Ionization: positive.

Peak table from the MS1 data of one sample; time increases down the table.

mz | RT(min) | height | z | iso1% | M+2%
140.959 | 18.82 | 1.0e1 | - | - | -
363.798 | 18.82 | 8.4e0 | - | - | -
218.862 | 18.82 | 5.7e0 | - | - | -
241.885 | 18.83 | 1.7e1 | - | - | -
235.870 | 18.83 | 1.4e1 | - | - | -
146.936 | 18.84 | 2.3e1 | - | - | -
131.933 | 18.84 | 5.1e0 | - | - | -
112.960 | 18.87 | 9.1e0 | - | - | -
114.967 | 18.87 | 1.4e1 | - | - | -
100.933 | 18.90 | 1.9e1 | - | - | -
154.963 | 18.90 | 1.2e1 | - | - | -
213.924 | 18.90 | 7.1e0 | - | - | -
186.959 | 18.91 | 2.6e1 | - | - | -
159.964 | 18.91 | 1.6e1 | - | - | -
101.966 | 18.91 | 6.1e0 | - | - | -
145.931 | 18.92 | 4.0e1 | - | - | -
135.944 | 18.92 | 3.9e1 | - | - | -
408.773 | 18.92 | 1.0e1 | - | - | -
111.027 | 18.92 | 8.1e0 | - | - | -
258.882 | 18.93 | 2.6e1 | - | - | -
140.993 | 18.94 | 1.1e1 | - | - | -
291.861 | 18.95 | 7.1e0 | - | - | -
116.949 | 18.95 | 6.9e0 | - | - | -
139.967 | 18.96 | 2.4e1 | - | - | -
130.011 | 18.96 | 5.1e0 | - | - | -
159.971 | 18.98 | 2.2e1 | - | - | -
130.965 | 18.98 | 3.3e1 | - | - | -
143.960 | 18.98 | 3.3e1 | - | - | -
146.938 | 18.98 | 3.2e1 | - | - | -
163.942 | 18.98 | 2.0e1 | - | - | -
157.997 | 18.99 | 7.1e0 | - | - | -
186.955 | 19.00 | 3.1e1 | - | - | -
246.864 | 19.01 | 1.5e1 | - | - | -
242.881 | 19.03 | 6.1e0 | - | - | -
102.016 | 19.03 | 7.1e0 | - | - | -
262.857 | 19.09 | 1.5e1 | - | - | -
223.074 | 19.09 | 6.1e0 | - | - | -
235.869 | 19.09 | 1.4e1 | - | - | -
111.971 | 19.09 | 9.1e0 | - | - | -
111.025 | 19.11 | 6.1e0 | - | - | -
